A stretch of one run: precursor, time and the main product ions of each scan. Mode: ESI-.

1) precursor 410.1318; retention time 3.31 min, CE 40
143.0350 / 28
167.0467 / 17
266.7485 / 17
276.2970 / 14
300.9883 / 100
406.8104 / 14

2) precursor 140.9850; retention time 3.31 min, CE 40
51.3960 / 50
52.6906 / 49
62.3841 / 100
74.9713 / 49
78.2873 / 53
101.5358 / 50

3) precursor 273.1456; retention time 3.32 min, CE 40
182.9242 / 9
184.0624 / 21
216.7664 / 88
227.0677 / 100
271.2816 / 10

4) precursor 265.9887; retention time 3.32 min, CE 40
59.0131 / 2
107.0359 / 5
130.0872 / 4
133.0154 / 6
134.0463 / 100
150.0409 / 22
176.0584 / 3
191.0014 / 2
219.8471 / 9
219.9859 / 8

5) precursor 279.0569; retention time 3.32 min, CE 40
79.0326 / 84
82.8703 / 93
86.9394 / 88
89.9113 / 89
102.9739 / 100
105.0551 / 84
139.0291 / 92
183.2335 / 97

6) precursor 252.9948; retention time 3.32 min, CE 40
62.3935 / 19
163.0017 / 33
206.9923 / 30
215.7178 / 47
215.7443 / 100

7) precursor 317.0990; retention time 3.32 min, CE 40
89.0242 / 46
104.9439 / 12
112.9768 / 26
112.9843 / 100
133.8919 / 14
215.7823 / 13
300.9803 / 20

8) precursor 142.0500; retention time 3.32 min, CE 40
58.8139 / 95
70.8257 / 94
82.0411 / 83
92.9474 / 86
93.7511 / 96
108.2031 / 100
129.6023 / 97

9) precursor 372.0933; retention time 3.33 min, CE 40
61.9050 / 31
122.0247 / 38
220.0689 / 83
220.0950 / 100
249.0648 / 49
278.0415 / 35
301.0047 / 38

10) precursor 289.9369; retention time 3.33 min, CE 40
61.9874 / 89
116.1434 / 59
216.2151 / 100
249.9625 / 77

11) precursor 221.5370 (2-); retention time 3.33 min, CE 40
52.0197 / 7
59.0132 / 11
71.0129 / 13
90.9291 / 8
101.0240 / 16
104.5391 / 9
161.0456 / 11
168.4889 / 10
174.9194 / 22
192.9284 / 62
202.9163 / 11
214.9718 / 100
281.7360 / 11
300.9716 / 17
301.0103 / 17

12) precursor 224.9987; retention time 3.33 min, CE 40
59.0128 / 34
71.0131 / 22
89.0231 / 100
92.9952 / 27
113.0244 / 20
153.0555 / 16
156.8953 / 19
178.9980 / 22
179.0572 / 58
204.9934 / 24

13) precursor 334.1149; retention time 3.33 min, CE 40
112.0404 / 42
136.0402 / 18
150.0427 / 18
177.0463 / 13
192.9294 / 20
202.8643 / 15
218.0215 / 100
288.0052 / 30
291.0429 / 16
300.9797 / 21

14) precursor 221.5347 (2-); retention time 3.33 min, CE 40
59.0129 / 15
62.3865 / 21
92.9951 / 14
93.7081 / 12
101.0232 / 12
116.5490 / 11
124.2263 / 14
158.9243 / 14
161.0465 / 13
174.9198 / 44
185.8081 / 12
192.9283 / 84
206.0239 / 23
216.3443 / 100
231.2654 / 11
300.9849 / 22
394.2448 / 12
400.7263 / 12
407.0644 / 12

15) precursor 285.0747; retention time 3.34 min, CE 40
71.8791 / 71
257.0344 / 100
260.0632 / 99

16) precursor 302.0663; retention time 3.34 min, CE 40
57.9995 / 60
163.8726 / 48
242.0817 / 66
294.3490 / 43
302.0680 / 100

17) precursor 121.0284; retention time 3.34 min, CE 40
62.3803 / 10
69.8448 / 6
75.3038 / 6
95.8561 / 7
103.5191 / 6
114.7812 / 7
121.0285 / 100

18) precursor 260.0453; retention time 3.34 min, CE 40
130.0864 / 66
159.0996 / 8
221.8445 / 8
230.0381 / 28
232.0531 / 24
260.0461 / 100

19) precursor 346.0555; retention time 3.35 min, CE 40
78.9578 / 100
84.8936 / 23
134.0471 / 23
173.0597 / 20
300.9813 / 59
307.1843 / 18

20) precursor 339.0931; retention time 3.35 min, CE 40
50.5118 / 32
50.6262 / 38
62.3589 / 41
66.8369 / 35
77.4983 / 34
142.5575 / 34
219.8552 / 81
219.8812 / 100
301.0007 / 59

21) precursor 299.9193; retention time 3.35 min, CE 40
62.9681 / 17
63.0380 / 15
215.2480 / 72
215.2749 / 100
216.2726 / 17
217.8726 / 17
231.9333 / 20

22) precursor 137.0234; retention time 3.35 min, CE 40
57.8869 / 84
62.3737 / 68
62.3770 / 92
76.7240 / 75
77.4446 / 82
79.1699 / 70
99.2149 / 80
108.9165 / 75
116.0713 / 100

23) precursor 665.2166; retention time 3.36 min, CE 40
56.2155 / 16
59.5236 / 17
72.0771 / 15
72.1460 / 17
171.8427 / 18
219.2902 / 100
300.9875 / 32
321.4287 / 18

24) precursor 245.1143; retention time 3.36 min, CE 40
96.9691 / 60
116.0710 / 70
133.8875 / 57
158.9973 / 100
217.0765 / 57
226.9921 / 74
245.1154 / 75

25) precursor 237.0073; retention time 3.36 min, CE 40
51.9441 / 32
60.8988 / 38
95.0344 / 34
103.9195 / 40
115.0034 / 86
120.9962 / 100
132.9908 / 81
152.9967 / 37
218.9115 / 45
237.0043 / 77

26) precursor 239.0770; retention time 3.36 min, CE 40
70.9982 / 8
78.9585 / 8
102.9566 / 18
158.9292 / 9
210.8968 / 27
215.0773 / 100

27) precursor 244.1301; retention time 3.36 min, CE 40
130.0873 / 21
188.0784 / 17
209.8929 / 21
214.0586 / 20
216.0547 / 22
216.0726 / 100
217.2706 / 23
218.1318 / 19
233.0349 / 23
244.1326 / 43

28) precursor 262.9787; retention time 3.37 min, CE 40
69.9478 / 9
111.0078 / 23
151.0018 / 33
194.9916 / 21
215.2008 / 22
215.2262 / 100
218.9902 / 18

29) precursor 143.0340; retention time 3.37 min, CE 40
59.6476 / 65
60.3339 / 66
60.3376 / 71
60.6683 / 79
62.3833 / 100
64.9253 / 73
83.1867 / 79
115.7405 / 82
117.1449 / 81

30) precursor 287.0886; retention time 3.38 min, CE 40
139.0507 / 23
167.0470 / 37
209.8767 / 23
241.0815 / 100
287.0906 / 63

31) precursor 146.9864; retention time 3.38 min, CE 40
62.3940 / 100
81.4685 / 66

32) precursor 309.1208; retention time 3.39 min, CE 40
59.0129 / 22
104.9534 / 13
146.0822 / 24
172.9429 / 13
216.2290 / 100
216.2542 / 18
300.9993 / 35
309.1165 / 92

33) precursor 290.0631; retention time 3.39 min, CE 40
61.9876 / 100
75.0717 / 39
78.9821 / 33
204.2144 / 39
216.2267 / 67
243.8836 / 40
261.8922 / 50

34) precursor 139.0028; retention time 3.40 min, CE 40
54.7825 / 79
56.9270 / 100
78.3825 / 91
85.6725 / 93
86.6736 / 98
127.9035 / 94

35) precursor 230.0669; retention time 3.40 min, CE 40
72.0446 / 35
82.0292 / 53
98.0246 / 83
99.9251 / 51
102.0554 / 55
168.0668 / 35
181.8996 / 97
185.9271 / 57
186.0241 / 96
212.0592 / 100
230.0683 / 59

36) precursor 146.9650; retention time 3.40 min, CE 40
58.7960 / 68
62.3909 / 100
76.0185 / 70
91.3984 / 69
98.0920 / 72
105.5845 / 74
119.8842 / 77

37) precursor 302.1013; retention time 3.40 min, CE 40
89.9106 / 33
93.0449 / 36
217.2247 / 35
228.9541 / 40
242.0836 / 100

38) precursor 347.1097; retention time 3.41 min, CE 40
59.0128 / 11
145.1668 / 13
172.0620 / 22
271.2989 / 14
300.9722 / 17
301.0078 / 24
339.2678 / 14
347.1094 / 100

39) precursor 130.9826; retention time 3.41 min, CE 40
53.3839 / 54
62.4467 / 100
88.9668 / 47
94.1952 / 53
98.5697 / 46
99.4005 / 58
100.1418 / 51
101.1512 / 49
123.0934 / 52

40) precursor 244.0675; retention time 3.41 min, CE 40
112.1240 / 14
130.0870 / 31
175.9608 / 18
186.8570 / 17
197.0142 / 18
204.8595 / 17
214.0593 / 23
216.0726 / 100
217.8263 / 32
217.8518 / 69
244.0675 / 82

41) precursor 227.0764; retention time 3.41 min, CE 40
78.9582 / 16
94.0286 / 56
101.0241 / 9
102.9884 / 11
114.9882 / 10
130.9827 / 59
136.0404 / 17
136.9324 / 10
137.0018 / 9
142.9928 / 10
152.9184 / 23
158.9774 / 52
164.9271 / 15
180.9141 / 35
180.9920 / 18
181.0711 / 44
184.0606 / 100
202.8498 / 9

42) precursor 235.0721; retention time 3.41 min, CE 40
148.0401 / 46
150.0883 / 23
166.9247 / 31
170.9895 / 30
171.0074 / 28
200.2179 / 24
235.0746 / 100

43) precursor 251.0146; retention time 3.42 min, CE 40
121.0267 / 22
137.0220 / 29
183.0266 / 100
200.8077 / 16
215.8605 / 84
215.8873 / 63
251.0179 / 35

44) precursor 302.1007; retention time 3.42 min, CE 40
134.0471 / 63
215.9513 / 43
215.9937 / 82
242.0820 / 100

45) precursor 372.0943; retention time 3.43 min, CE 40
71.0132 / 48
121.8654 / 50
122.0248 / 69
193.8751 / 49
214.9244 / 100
214.9770 / 42
249.0641 / 79
269.9094 / 42
300.9819 / 63
336.0512 / 47

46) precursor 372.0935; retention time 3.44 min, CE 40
71.1053 / 58
122.0247 / 99
158.1152 / 62
213.0090 / 56
249.0642 / 98
300.9852 / 100

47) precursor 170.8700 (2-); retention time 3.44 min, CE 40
50.0279 / 6
62.3961 / 8
69.3094 / 5
73.0287 / 6
78.9583 / 7
82.9933 / 7
92.9945 / 28
96.9407 / 7
98.9556 / 73
99.0079 / 7
102.9565 / 17
102.9997 / 13
103.0389 / 58
104.9944 / 32
114.9506 / 64
118.5075 / 5
120.9909 / 17
126.8801 / 65
126.9129 / 6
126.9506 / 41
127.0761 / 9
130.9952 / 13
142.9455 / 100
142.9913 / 47
151.0019 / 11
215.6315 / 56
301.0079 / 11
331.5966 / 6

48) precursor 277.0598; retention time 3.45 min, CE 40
129.9480 / 53
187.0252 / 100
188.9090 / 57
249.0273 / 76
258.2367 / 52

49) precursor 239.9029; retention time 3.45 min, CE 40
103.9196 / 14
166.9123 / 14
181.8965 / 98
183.9125 / 100

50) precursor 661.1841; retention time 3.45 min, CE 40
108.9883 / 54
257.0686 / 67
301.0021 / 100
357.9944 / 76
484.3032 / 60

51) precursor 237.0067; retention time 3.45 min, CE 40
103.9202 / 47
115.0035 / 61
120.9967 / 100
132.9902 / 31
149.8905 / 27
152.9980 / 44

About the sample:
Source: Triticum aestivum
Instrument: Thermo Q Exactive HF-X Orbitrap
Material: grain
Strain: Zhoumai 22
Extract: 80% methanol
Method: negative polarity, C18
This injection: chromatography: Reversed phase; Thermo Hypersil GOLD C18 (100 x 2.1mm, 1.9um); cultivar: ZM22
Dataset: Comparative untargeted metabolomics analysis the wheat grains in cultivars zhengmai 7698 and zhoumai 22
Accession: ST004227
